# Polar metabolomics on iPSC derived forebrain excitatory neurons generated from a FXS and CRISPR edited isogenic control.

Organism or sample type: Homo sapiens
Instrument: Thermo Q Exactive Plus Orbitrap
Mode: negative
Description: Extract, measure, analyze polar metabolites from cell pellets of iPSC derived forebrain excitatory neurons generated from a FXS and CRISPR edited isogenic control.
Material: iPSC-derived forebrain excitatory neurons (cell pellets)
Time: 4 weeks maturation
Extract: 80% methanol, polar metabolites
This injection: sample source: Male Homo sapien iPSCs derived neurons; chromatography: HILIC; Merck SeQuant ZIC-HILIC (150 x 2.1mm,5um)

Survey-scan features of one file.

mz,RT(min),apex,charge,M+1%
83.024,8.20,9.2e5,-,-
91.029,8.20,7.1e5,-,-
148.051,8.20,6.7e5,1,8
122.035,8.20,6.7e5,-,-
118.040,8.20,6.5e5,-,-
121.051,8.20,6.4e5,-,-
157.051,8.20,6.3e5,1,7
130.040,8.20,6.0e5,-,-
134.035,8.20,5.7e5,-,-
171.067,8.20,5.6e5,1,8
163.062,8.20,5.6e5,-,-
136.051,8.20,5.5e5,-,-
92.024,8.20,5.5e5,-,-
120.056,8.20,5.3e5,-,-
133.051,8.20,5.3e5,-,-
90.008,8.20,4.8e5,-,-
186.078,8.20,4.6e5,1,7
105.045,8.20,4.2e5,-,-
175.062,8.20,4.1e5,-,-
130.061,8.20,4.1e5,-,-
82.028,8.20,3.9e5,-,-
147.067,8.20,3.6e5,-,-
108.019,8.20,3.5e5,-,-
150.066,8.20,3.4e5,-,-
81.044,8.20,3.2e5,-,-
189.077,8.20,3.1e5,-,-
162.066,8.20,3.0e5,-,-
124.050,8.20,3.0e5,-,-
172.062,8.20,3.0e5,-,-
82.040,8.20,2.9e5,-,-
187.062,8.20,2.8e5,-,-
198.078,8.20,2.8e5,-,-
93.008,8.20,2.8e5,-,-
110.035,8.20,2.7e5,-,-
367.105,8.22,8.0e5,1,14
179.055,8.22,3.3e5,-,-
91.029,8.27,5.2e5,-,-
112.050,8.29,4.1e5,-,-
325.125,8.34,7.8e5,1,13
121.028,8.37,7.1e5,1,8
230.039,8.37,4.2e5,1,7
165.018,8.39,1.1e6,1,10
109.039,8.39,1.1e6,-,-
145.061,8.41,2.8e7,1,6
313.113,8.41,1.8e6,1,10
167.043,8.41,5.4e5,-,-
292.059,8.41,4.1e5,-,-
113.023,8.41,3.0e5,-,-
124.006,8.44,3.1e6,1,3
127.050,8.44,2.7e6,-,-
540.054,8.44,8.2e5,1,17
662.103,8.44,6.4e5,1,23
175.024,8.44,2.7e5,-,-
154.061,8.46,3.2e6,1,7
193.035,8.46,2.9e6,1,7
161.045,8.46,2.0e6,-,-
121.040,8.46,5.1e5,1,6
93.033,8.49,4.5e5,-,-
466.124,8.49,3.2e5,1,19
487.179,8.52,1.5e6,1,20
131.045,8.53,1.2e6,1,5
161.045,8.58,4.4e6,1,7
99.044,8.58,4.2e5,1,8
473.163,8.58,2.9e5,1,17
341.109,8.59,6.4e5,1,14
188.056,8.61,3.3e6,1,8
91.029,8.63,3.8e5,-,-
404.105,8.63,3.0e5,1,14
377.086,8.63,2.7e5,-,-
306.077,8.73,1.4e6,1,10
88.039,8.75,1.1e6,-,-
93.033,8.75,4.8e5,-,-
74.023,8.78,3.0e6,-,-
156.029,8.78,1.1e6,-,-
131.035,8.78,8.0e5,-,-
168.027,8.78,3.1e5,-,-
106.040,8.80,3.3e6,-,-
109.039,8.80,8.4e5,-,-
174.031,8.80,6.4e5,-,-
315.081,8.80,2.8e5,1,14
102.055,8.82,1.7e6,1,5
118.050,8.82,6.9e5,-,-
343.076,8.83,4.1e5,1,13
94.979,8.85,2.3e6,-,-
174.032,8.85,1.2e6,-,-
132.029,8.85,5.7e5,-,-
174.112,8.85,2.8e5,-,-
146.045,8.87,1.2e7,1,6
104.034,8.87,5.5e6,-,-
74.023,8.87,4.5e6,1,2
88.039,8.87,4.4e6,1,4
214.048,8.87,8.0e5,-,-
76.969,8.87,5.2e5,-,-
122.035,8.87,4.8e5,-,-
371.071,8.88,7.2e5,1,13
174.040,8.89,1.8e8,1,7
130.050,8.89,1.4e7,1,6
128.034,8.89,4.5e6,1,6
114.018,8.89,3.6e6,1,5
156.029,8.89,2.1e6,1,6
115.002,8.89,1.5e6,1,4
112.039,8.89,1.3e6,1,6
175.037,8.89,6.2e5,-,-
93.033,8.89,5.1e5,-,-
174.034,8.94,1.1e6,-,-
122.984,8.99,4.1e5,-,-
131.035,9.01,6.5e5,-,-
91.029,9.01,5.1e5,-,-
142.050,9.01,3.9e5,-,-
96.968,9.04,4.3e6,-,-
182.058,9.04,3.1e6,1,6
78.958,9.04,2.3e6,-,-
244.059,9.04,1.6e6,-,-
168.042,9.04,5.2e5,-,-
160.060,9.04,4.5e5,1,9
95.960,9.04,2.7e5,-,-
122.984,9.08,3.7e5,-,-
80.964,9.08,2.9e5,-,-
132.029,9.11,1.7e7,1,5
116.070,9.11,1.2e6,-,-
122.035,9.11,4.8e5,-,-
106.040,9.18,4.3e6,-,-
107.035,9.18,2.4e6,-,-
109.039,9.18,1.4e6,-,-
132.056,9.18,1.1e6,-,-
91.029,9.18,6.6e5,-,-
163.062,9.18,4.5e5,1,7
92.024,9.18,4.5e5,-,-
105.045,9.18,3.3e5,-,-
81.044,9.18,3.1e5,-,-
131.035,9.20,7.6e5,1,7
175.062,9.20,3.0e5,-,-
130.086,9.23,1.6e6,-,-
114.055,9.23,1.2e6,-,-
80.964,9.23,3.2e5,-,-
294.083,9.28,1.5e6,1,10
210.028,9.30,9.8e5,1,5
606.075,9.30,1.1e6,1,20
147.029,9.32,2.2e6,1,6
117.018,9.32,7.5e5,1,4
129.018,9.32,7.0e5,-,-
93.033,9.35,4.3e5,-,-
112.050,9.37,1.3e6,-,-
191.019,9.37,3.5e5,-,-
87.007,9.37,3.0e5,-,-
154.061,9.42,1.9e6,1,6
113.023,9.45,4.2e5,-,-
90.970,9.45,2.7e5,-,-
76.969,9.47,4.7e5,-,-
93.033,9.49,4.8e5,-,-
91.029,9.52,5.9e5,1,5
83.024,9.54,6.4e5,-,-
133.013,9.54,2.8e5,-,-
193.035,9.59,2.0e7,1,7
113.023,9.59,1.3e6,-,-
131.034,9.59,6.3e5,-,-
175.024,9.59,6.0e5,-,-
101.023,9.59,4.1e5,-,-
85.028,9.59,2.7e5,-,-
387.078,9.59,3.9e5,1,16
96.968,9.61,3.9e6,-,-
395.064,9.61,1.4e6,1,16
103.002,9.61,4.9e5,-,-
394.068,9.61,3.4e5,-,-
291.013,9.64,4.8e5,-,-
140.011,9.66,6.5e6,1,2
78.958,9.69,2.9e7,-,-
131.035,9.69,6.1e5,-,-
93.033,9.69,4.3e5,-,-
94.979,9.71,1.1e6,-,-
237.988,9.71,9.7e5,1,3
91.029,9.71,6.7e5,-,-
148.051,9.71,5.8e5,-,-
98.972,9.71,5.4e5,-,-
136.051,9.71,4.8e5,-,-
121.051,9.71,4.8e5,-,-
107.024,9.71,3.6e5,-,-
107.043,9.71,3.2e5,-,-
109.039,9.73,1.3e6,1,6
93.008,9.73,3.6e5,-,-
292.924,9.76,2.1e6,-,-
128.034,9.76,6.3e5,-,-
96.968,9.78,8.4e7,1,0
78.958,9.78,4.4e7,-,-
194.946,9.78,3.2e7,-,-
176.935,9.78,2.9e7,1,0
158.924,9.78,2.5e6,-,-
130.086,9.78,1.2e6,-,-
116.070,9.78,9.9e5,-,-
89.023,9.78,6.3e5,-,-
196.950,9.78,5.9e5,-,-
216.928,9.78,5.7e5,-,-
114.055,9.81,1.0e6,-,-
115.002,9.81,9.5e5,1,6
334.880,9.81,5.8e5,1,6
93.033,9.81,4.9e5,-,-
80.962,9.81,4.0e5,-,-
132.056,9.83,1.1e6,-,-
178.939,9.83,4.8e5,-,-
134.046,9.83,4.7e5,-,-
96.960,9.83,2.7e5,-,-
78.958,9.85,4.2e7,1,0
133.013,9.85,8.1e6,1,4
107.035,9.85,2.7e6,-,-
210.007,9.85,2.9e5,-,-
414.846,9.88,2.7e6,1,6
115.002,9.88,1.0e6,-,-
512.823,9.88,7.5e5,1,6
390.901,9.88,3.2e5,-,-
161.045,9.90,4.4e5,-,-
96.965,9.90,4.2e5,-,-
179.055,9.93,5.5e6,1,7
445.053,9.97,2.9e5,1,16
109.039,10.02,1.4e6,-,-
132.056,10.02,1.4e6,-,-
120.056,10.02,4.7e5,-,-
105.045,10.02,4.2e5,-,-
96.968,10.05,3.7e7,-,-
78.958,10.05,1.9e7,-,-
130.086,10.05,1.2e6,-,-
314.906,10.05,4.4e5,-,-
94.979,10.07,9.2e5,-,-
135.944,10.07,2.8e5,-,-
505.989,10.10,1.6e6,-,-
89.023,10.14,4.9e5,-,-
152.985,10.14,2.7e5,-,-
96.968,10.17,2.3e7,-,-
565.048,10.17,1.7e6,1,17
402.995,10.17,6.5e5,1,9
135.029,10.17,4.1e5,-,-
78.958,10.22,1.0e7,-,-
130.086,10.22,1.3e6,-,-
106.040,10.24,5.6e6,-,-
107.035,10.24,3.5e6,-,-
83.024,10.24,7.7e5,-,-
91.029,10.24,6.9e5,-,-
105.045,10.24,4.9e5,1,7
82.028,10.24,4.5e5,-,-
364.082,10.25,1.9e6,-,-
196.894,10.29,3.6e5,-,-
134.046,10.31,5.9e5,-,-
128.034,10.31,5.2e5,-,-
93.033,10.31,4.6e5,-,-
130.086,10.36,1.1e6,-,-
80.964,10.36,3.3e5,-,-
128.034,10.41,7.2e5,1,7
401.061,10.43,3.7e6,-,-
82.028,10.43,4.1e5,-,-
105.045,10.43,3.0e5,-,-
303.083,10.44,1.8e7,1,12
285.073,10.44,7.0e6,1,13
96.968,10.46,1.0e7,-,-
154.974,10.46,8.7e5,-,-
146.045,10.46,3.0e5,-,-
459.066,10.46,7.6e5,1,14
402.064,10.48,4.5e5,1,22
107.035,10.51,5.3e6,1,4
145.051,10.51,2.2e6,-,-
83.024,10.51,1.6e6,1,3
91.029,10.51,1.2e6,-,-
157.051,10.51,9.9e5,-,-
136.051,10.51,9.9e5,-,-
134.035,10.51,9.3e5,1,6
82.028,10.51,7.7e5,-,-
186.078,10.51,6.5e5,-,-
81.044,10.51,6.2e5,-,-
82.040,10.51,5.6e5,-,-
95.024,10.51,4.9e5,-,-
96.008,10.51,3.1e5,-,-
138.066,10.51,3.0e5,-,-
117.019,10.51,2.8e5,-,-
94.003,10.51,2.8e5,-,-
96.959,10.56,5.3e5,-,-
96.968,10.60,8.6e6,-,-
176.935,10.63,2.1e6,-,-
289.068,10.63,3.6e5,1,11
91.029,10.65,6.0e5,-,-
254.913,10.65,3.5e5,-,-
168.980,10.73,4.0e5,-,-
80.964,10.78,3.0e5,-,-
254.991,10.80,9.1e6,-,-
510.990,10.80,4.1e5,1,15
255.994,10.83,5.8e5,1,27
106.040,10.85,5.9e6,-,-
107.035,10.85,3.6e6,-,-
91.029,10.85,8.1e5,1,7
96.959,10.90,2.5e6,-,-
88.987,10.90,3.8e5,-,-
80.964,10.92,3.0e5,-,-
611.145,10.95,2.5e6,1,25
96.959,10.97,8.2e6,-,-
93.033,10.97,4.7e5,-,-
107.035,10.99,3.6e6,-,-
83.024,10.99,9.5e5,-,-
305.069,10.99,4.7e5,2,25
194.936,11.04,7.3e5,-,-
352.959,11.04,3.8e5,1,7
80.964,11.04,3.2e5,-,-
94.979,11.07,1.1e6,-,-
174.937,11.09,4.8e5,-,-
138.970,11.09,3.4e5,-,-
194.927,11.12,4.5e6,-,-
98.955,11.12,9.3e5,-,-
196.923,11.12,3.7e5,-,-
78.958,11.14,2.3e6,-,-
216.909,11.14,5.1e5,-,-
96.959,11.16,2.1e7,1,0
216.919,11.19,2.7e5,-,-
129.018,11.21,2.8e5,-,-
83.024,11.24,1.2e6,-,-
93.033,11.24,4.6e5,-,-
173.008,11.24,3.8e5,-,-
106.040,11.26,7.0e6,-,-
107.035,11.26,4.1e6,-,-
132.056,11.26,2.0e6,1,8
131.035,11.26,1.2e6,-,-
91.029,11.26,9.8e5,1,5
121.051,11.26,8.7e5,-,-
90.008,11.26,5.9e5,-,-
144.056,11.26,3.0e5,-,-
198.078,11.26,2.9e5,-,-
191.019,11.29,5.8e6,1,7
111.008,11.29,7.2e5,1,7
80.964,11.31,3.1e5,-,-
175.024,11.36,2.8e5,-,-
216.928,11.41,4.2e5,-,-
80.964,11.43,3.0e5,-,-
194.946,11.46,9.3e5,-,-
130.086,11.48,8.0e5,-,-
176.935,11.48,5.7e5,-,-
91.029,11.51,7.5e5,-,-
93.033,11.55,4.4e5,-,-
80.964,11.60,2.8e5,-,-
134.046,11.63,3.5e5,-,-
145.051,11.65,1.4e6,-,-
78.958,11.72,1.7e6,-,-
134.046,11.87,3.7e5,1,9
106.040,11.94,4.6e6,-,-
134.035,11.94,5.1e5,-,-
106.040,12.14,5.0e6,-,-
134.046,12.21,3.5e5,-,-
80.964,12.23,3.0e5,-,-
107.035,12.38,2.7e6,-,-
196.894,12.43,3.1e5,-,-
106.040,12.57,4.9e6,-,-
91.029,12.57,7.1e5,-,-
110.024,12.72,5.4e5,1,5
320.062,12.74,9.5e6,1,12
302.052,12.74,5.7e6,1,12
240.051,12.74,1.6e6,1,11
419.988,12.74,3.5e5,1,19
342.044,12.76,2.9e5,1,13
145.097,12.79,7.9e5,1,6
106.040,12.86,5.7e6,-,-
130.086,12.86,6.7e5,-,-
130.086,12.93,8.1e5,-,-
93.033,12.98,4.7e5,-,-
196.894,12.98,3.6e5,-,-
134.046,13.10,3.9e5,-,-
106.040,13.15,6.7e6,-,-
83.024,13.15,1.2e6,1,3
91.029,13.15,9.3e5,-,-
121.051,13.15,8.2e5,-,-
136.051,13.15,7.7e5,1,6
202.073,13.15,3.5e5,-,-
173.104,13.27,1.6e6,1,7
131.081,13.27,4.3e5,-,-
134.035,13.32,8.2e5,1,8
93.008,13.32,4.6e5,-,-
106.040,13.44,5.8e6,-,-
93.033,13.44,4.5e5,-,-
106.040,13.61,4.5e6,-,-
134.046,13.63,3.9e5,-,-
130.086,13.68,6.2e5,-,-
91.029,13.83,6.9e5,-,-
134.046,13.85,3.4e5,-,-
93.033,13.92,4.8e5,-,-
134.046,14.00,3.7e5,-,-
130.086,14.07,5.9e5,-,-
106.040,14.24,6.3e6,-,-
91.029,14.24,9.0e5,-,-
134.035,14.24,7.6e5,-,-
83.024,14.26,1.3e6,-,-
93.033,14.41,4.2e5,-,-
78.958,14.55,6.3e5,-,-
136.051,14.62,5.7e5,-,-
91.029,14.65,7.3e5,-,-
134.035,14.65,6.1e5,-,-
93.033,14.72,4.4e5,-,-
106.040,14.75,4.6e6,-,-
134.046,14.77,3.6e5,-,-
136.051,14.87,6.3e5,-,-
93.033,14.99,4.1e5,-,-
134.046,14.99,3.6e5,-,-
106.040,15.04,4.6e6,-,-
83.024,15.04,1.1e6,-,-
91.029,15.04,6.6e5,-,-
134.046,15.06,3.2e5,-,-
106.040,15.16,4.2e6,-,-
91.029,15.16,6.0e5,-,-
